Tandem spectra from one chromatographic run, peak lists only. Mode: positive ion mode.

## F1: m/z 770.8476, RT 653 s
[77.0294,2] | [90.9771,51] | [158.9639,65] | [168.0988,2] | [226.9512,100] | [312.2629,3] | [362.1760,3] | [362.9257,16] | [370.8258,3] | [390.2718,3] | [418.2509,3] | [430.9126,4] | [521.2225,3] | [685.4846,3]

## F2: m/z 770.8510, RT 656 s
[77.9920,3] | [90.9771,46] | [158.9640,75] | [226.9511,100] | [262.1247,4] | [288.0435,4] | [362.9263,17] | [430.9120,7]

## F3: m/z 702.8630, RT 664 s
[90.9770,43] | [126.9504,2] | [158.9640,59] | [226.9512,100] | [276.2628,2] | [294.9396,3] | [297.7881,2] | [310.2539,2] | [353.1370,2] | [362.9263,12]

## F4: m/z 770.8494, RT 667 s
[78.9372,4] | [90.9771,57] | [128.1712,4] | [158.9639,69] | [226.9510,100] | [226.9716,7] | [274.9308,5] | [362.9272,14] | [430.9159,9] | [546.8387,5]

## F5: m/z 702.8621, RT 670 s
[86.9210,2] | [90.9771,48] | [158.9640,64] | [226.9512,100] | [294.9378,4] | [329.8922,2] | [362.9255,14] | [395.8945,2] | [403.0148,2] | [430.9131,3] | [700.0518,2]

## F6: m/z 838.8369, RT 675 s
[90.9770,46] | [102.0459,4] | [158.9639,53] | [177.8655,4] | [226.9512,100] | [362.9267,18] | [430.9119,11] | [499.1605,4] | [705.2625,4] | [770.2436,5]

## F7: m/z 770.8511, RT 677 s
[90.9770,54] | [108.1033,3] | [158.9639,73] | [226.7530,3] | [226.9512,100] | [319.2645,3] | [362.9249,19] | [430.9130,8] | [658.5888,3] | [712.5299,4]

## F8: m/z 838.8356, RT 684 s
[90.9771,39] | [116.0146,3] | [158.9639,52] | [192.8639,3] | [201.0590,3] | [226.9511,100] | [275.9048,3] | [294.9380,6] | [362.9258,21] | [430.9142,12] | [547.9748,3]

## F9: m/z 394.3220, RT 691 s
[157.1011,11] | [181.1011,6] | [183.1170,6] | [195.1165,18] | [197.1320,9] | [209.1320,21] | [223.1488,8] | [235.1478,9] | [249.1631,23] | [250.1702,12] | [251.1789,100] | [277.1950,8] | [361.2884,6] | [376.3111,11]

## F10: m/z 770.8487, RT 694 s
[90.9771,48] | [158.9639,63] | [226.9512,100] | [294.9370,2] | [362.9261,14] | [430.9143,5] | [534.7534,2] | [556.4075,2] | [566.2159,2]

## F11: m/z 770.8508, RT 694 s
[90.9770,60] | [95.8919,1] | [158.9639,65] | [226.9511,100] | [294.9369,4] | [310.2352,2] | [362.9262,14] | [430.9138,7] | [628.5760,2]

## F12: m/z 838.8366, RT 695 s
[90.9771,41] | [118.0327,2] | [147.9770,2] | [158.9639,60] | [160.9208,3] | [226.9513,100] | [265.1735,2] | [294.9398,3] | [362.9251,14] | [430.9139,10] | [461.0520,3]

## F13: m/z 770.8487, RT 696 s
[75.0945,2] | [90.9771,52] | [158.9639,57] | [226.9512,100] | [286.0739,2] | [294.9394,3] | [362.9262,17] | [430.9127,5] | [620.4034,2] | [664.8725,2] | [684.6487,2]

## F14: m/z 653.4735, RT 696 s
[78.0296,5] | [96.8783,5] | [145.0612,6] | [260.9370,6] | [310.2403,6] | [317.2080,51] | [343.8940,6] | [373.2321,7] | [459.2985,5] | [604.7080,6] | [653.4741,100]

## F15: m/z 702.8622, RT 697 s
[90.9771,48] | [158.9639,65] | [226.9512,100] | [294.9382,3] | [309.0544,1] | [362.9260,15] | [417.9024,1] | [430.9127,3] | [598.7086,1]

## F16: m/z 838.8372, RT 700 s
[90.9771,46] | [158.9639,68] | [199.9453,2] | [226.9285,5] | [226.9511,100] | [269.9854,2] | [358.8842,2] | [362.9262,20] | [430.9122,11] | [636.1979,2]

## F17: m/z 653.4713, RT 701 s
[95.0864,6] | [100.9837,6] | [317.2076,59] | [373.2344,7] | [467.0125,6] | [653.4742,100]

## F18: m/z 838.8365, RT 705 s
[90.9770,44] | [150.8239,2] | [158.9637,57] | [226.9512,100] | [255.8533,2] | [362.9258,19] | [430.9122,9]

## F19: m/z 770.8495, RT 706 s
[90.9771,46] | [125.0039,2] | [158.9639,62] | [184.9316,2] | [226.9512,100] | [228.1220,2] | [241.2517,2] | [294.9399,2] | [362.9250,13] | [430.9127,6] | [432.6597,2] | [437.9779,2] | [501.3466,2] | [698.0625,2]

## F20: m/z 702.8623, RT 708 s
[90.9770,54] | [158.9639,64] | [226.9512,100] | [294.9389,3] | [362.9257,14] | [430.9115,2]

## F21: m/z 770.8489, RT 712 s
[90.9771,46] | [158.9640,54] | [226.9512,100] | [238.2395,1] | [288.3504,1] | [294.9386,2] | [362.9260,13] | [430.9124,7] | [486.3511,2] | [573.4977,2] | [643.4685,1] | [767.5753,2]

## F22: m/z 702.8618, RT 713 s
[90.9770,48] | [158.9639,58] | [226.9511,100] | [294.9390,4] | [362.9254,13] | [430.9148,2]

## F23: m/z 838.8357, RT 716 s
[90.9771,47] | [157.8664,2] | [158.9639,67] | [163.1884,2] | [177.2035,2] | [185.1768,2] | [219.8198,2] | [226.9512,100] | [262.7982,2] | [294.9376,3] | [362.9256,19] | [430.9143,10] | [493.7216,3] | [495.5987,3]

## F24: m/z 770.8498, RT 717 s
[80.0693,1] | [90.9770,51] | [158.9639,64] | [226.9512,100] | [294.9389,4] | [311.2591,2] | [359.4225,2] | [362.9251,15] | [391.3766,2] | [430.9127,5] | [709.5652,2]

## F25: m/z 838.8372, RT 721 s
[90.9771,44] | [158.9639,52] | [208.7969,2] | [226.9512,100] | [237.1870,2] | [294.9383,4] | [362.9252,17] | [430.9117,12] | [577.6837,2]

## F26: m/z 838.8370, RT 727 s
[90.9771,43] | [158.9639,61] | [194.1376,2] | [226.9512,100] | [257.1942,2] | [362.9257,21] | [430.9137,11]

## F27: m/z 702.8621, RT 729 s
[90.9770,58] | [158.9639,66] | [226.9512,100] | [294.9381,3] | [362.9257,15] | [430.9112,1]

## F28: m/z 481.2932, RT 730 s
[79.0792,4] | [92.9441,4] | [224.1943,5] | [310.2063,6] | [325.2150,11] | [355.2243,100] | [455.8295,4] | [463.1076,5] | [481.2930,81]

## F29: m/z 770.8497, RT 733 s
[90.9770,53] | [158.9639,63] | [226.9512,100] | [294.9384,3] | [335.1304,1] | [362.9254,14] | [430.9137,5] | [577.8073,1]

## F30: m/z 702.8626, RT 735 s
[90.9771,49] | [158.9639,63] | [226.9512,100] | [294.9389,3] | [362.9254,12] | [430.9120,3]

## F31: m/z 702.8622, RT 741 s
[90.9771,50] | [158.9639,63] | [226.9511,100] | [294.9388,3] | [362.9255,12] | [430.9117,3]

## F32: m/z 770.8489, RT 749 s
[90.9771,48] | [158.9639,62] | [226.9512,100] | [294.9389,4] | [362.9250,12] | [430.9140,6]

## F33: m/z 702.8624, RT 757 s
[90.9771,46] | [158.9639,64] | [226.9512,100] | [294.9390,4] | [362.9256,12] | [430.9140,2]

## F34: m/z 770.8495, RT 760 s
[90.9771,51] | [158.9639,62] | [226.9513,100] | [245.0244,1] | [294.9400,4] | [362.9261,17] | [430.9123,5]

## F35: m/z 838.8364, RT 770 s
[90.9771,47] | [158.9639,65] | [204.1164,2] | [226.9512,100] | [294.9388,2] | [356.7690,2] | [362.9258,19] | [425.0775,1] | [430.9126,11] | [570.5729,2]

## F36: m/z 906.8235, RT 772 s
[78.0224,2] | [90.9771,40] | [91.9521,4] | [119.9334,2] | [158.9640,61] | [226.9512,100] | [234.1011,3] | [362.9241,17] | [430.9156,14] | [653.5913,3]

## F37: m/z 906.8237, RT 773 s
[90.9771,42] | [158.9640,65] | [226.9286,5] | [226.9512,100] | [362.9238,15] | [430.9150,12] | [857.2532,3]

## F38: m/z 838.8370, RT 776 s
[90.9771,46] | [107.9804,1] | [143.9822,2] | [158.9639,52] | [226.9512,100] | [294.9376,2] | [362.9259,19] | [430.9125,11]

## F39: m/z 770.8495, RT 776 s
[90.9771,52] | [158.9640,64] | [226.9513,100] | [261.2988,1] | [294.9376,2] | [362.9259,12] | [430.9108,5] | [734.8921,1]

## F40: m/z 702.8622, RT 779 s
[90.9771,49] | [158.9640,64] | [226.9512,100] | [294.9388,4] | [362.8824,1] | [362.9256,14] | [430.9128,3]

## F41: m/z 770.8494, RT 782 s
[90.9771,52] | [158.9639,58] | [226.9511,100] | [262.2528,6] | [294.9395,3] | [362.9258,14] | [430.9135,6] | [473.3261,1]

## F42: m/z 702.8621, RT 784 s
[90.9770,50] | [158.9639,65] | [226.9512,100] | [294.9380,3] | [362.9254,12] | [430.9134,2]

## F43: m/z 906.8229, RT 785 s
[90.9771,43] | [114.9413,2] | [158.9640,62] | [220.1491,2] | [226.9512,100] | [362.9261,13] | [416.4156,3] | [430.9141,7] | [480.8690,2] | [606.3758,2] | [704.8017,2] | [759.1676,3]

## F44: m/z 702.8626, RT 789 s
[90.9771,52] | [158.9639,63] | [226.9512,100] | [294.9395,3] | [362.9255,15] | [430.9146,3]

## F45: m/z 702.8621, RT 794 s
[90.9771,48] | [158.9639,62] | [226.9512,100] | [294.9383,3] | [362.9262,13] | [430.9103,2]

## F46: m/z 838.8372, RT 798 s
[77.0589,1] | [90.9771,44] | [145.9894,1] | [158.9639,59] | [226.2175,2] | [226.9512,100] | [294.9364,2] | [362.9256,17] | [430.9153,9] | [513.3109,1] | [632.5361,2]

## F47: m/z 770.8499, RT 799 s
[90.9771,51] | [158.9639,59] | [226.9512,100] | [262.2535,3] | [294.9391,3] | [362.9262,13] | [430.9137,5] | [663.5437,1]

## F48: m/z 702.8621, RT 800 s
[90.9771,49] | [158.9640,62] | [226.9512,100] | [294.9388,3] | [362.9259,13] | [430.9140,3]

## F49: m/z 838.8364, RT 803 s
[90.9771,43] | [158.9639,60] | [226.9511,100] | [294.9381,2] | [362.9253,19] | [374.3927,1] | [421.4397,1] | [430.9134,8] | [459.3081,1] | [528.6716,1] | [606.0835,1]

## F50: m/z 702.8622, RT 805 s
[90.9770,51] | [158.9638,65] | [226.9511,100] | [294.9382,4] | [362.9257,13] | [430.9141,3]

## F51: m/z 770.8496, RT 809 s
[90.9770,47] | [158.9638,61] | [226.9511,100] | [294.9388,3] | [362.9258,14] | [430.9124,5]

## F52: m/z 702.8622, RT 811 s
[90.9771,47] | [158.9639,61] | [226.9512,100] | [294.9379,3] | [362.9258,11] | [430.9126,3]

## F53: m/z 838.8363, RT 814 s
[90.9770,47] | [91.9457,1] | [139.0866,1] | [158.9639,60] | [225.9346,1] | [226.9511,100] | [288.1233,1] | [294.9387,3] | [362.9261,18] | [368.7229,1] | [430.9137,11] | [663.2183,1]

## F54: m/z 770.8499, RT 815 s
[90.9770,44] | [158.9639,57] | [226.9510,100] | [294.9388,3] | [362.9253,13] | [430.9106,5]

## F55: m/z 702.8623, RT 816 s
[90.9770,50] | [158.9639,66] | [226.9511,100] | [294.9377,4] | [362.9250,13] | [430.9130,3]

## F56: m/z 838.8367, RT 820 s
[90.9770,43] | [142.1821,1] | [158.9639,62] | [226.9512,100] | [294.9397,4] | [362.9256,18] | [430.9128,12] | [466.0015,1] | [625.6694,1]

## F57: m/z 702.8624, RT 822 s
[90.9770,50] | [158.9638,64] | [226.9511,100] | [294.9385,3] | [362.9258,14] | [430.9128,3]

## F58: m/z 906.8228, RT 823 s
[90.9771,43] | [158.9639,57] | [191.2200,2] | [226.9512,100] | [279.2202,2] | [357.8631,3] | [362.9251,15] | [372.6972,3] | [379.4685,2] | [381.9358,2] | [430.9146,11] | [490.6800,2] | [498.2000,2] | [550.3989,3]

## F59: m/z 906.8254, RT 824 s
[85.0903,2] | [90.9771,44] | [100.0402,2] | [100.9654,2] | [158.9640,63] | [226.9512,100] | [265.8422,2] | [294.9411,4] | [362.9250,12] | [430.9096,10] | [464.1095,2] | [547.5400,3]

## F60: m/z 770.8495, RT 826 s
[90.9771,42] | [158.9639,59] | [226.9512,100] | [294.9398,3] | [362.9257,18] | [430.9122,5]

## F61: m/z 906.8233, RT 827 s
[90.9770,43] | [135.0056,2] | [158.9638,64] | [226.9286,5] | [226.9511,100] | [245.0844,3] | [283.2766,2] | [310.2044,3] | [362.9246,14] | [430.9129,9] | [578.1411,3]

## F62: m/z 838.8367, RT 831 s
[90.9770,46] | [158.9638,61] | [214.9301,1] | [226.9511,100] | [294.9383,4] | [310.1840,1] | [362.9257,19] | [430.9125,9] | [498.9011,2]

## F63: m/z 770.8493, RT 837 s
[90.9771,47] | [158.9639,59] | [226.9512,100] | [294.9387,3] | [362.9259,14] | [430.9111,5]

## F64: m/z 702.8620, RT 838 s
[90.9771,53] | [158.9639,64] | [226.9512,100] | [294.9383,3] | [362.9258,15] | [430.9144,2]

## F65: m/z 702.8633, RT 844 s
[90.9771,38] | [158.9639,50] | [226.9512,100] | [294.9383,4] | [362.9257,16] | [430.9131,4]

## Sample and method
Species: Stachytarpheta cayennensis
Mass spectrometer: Q Exactive
This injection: method: C18 reverse phase, positive mode, Q Exactive; latitude and longitude as deposited: 21.62 N, 158.02 W; material: plant; extract: methanol-water (4:1)
Project: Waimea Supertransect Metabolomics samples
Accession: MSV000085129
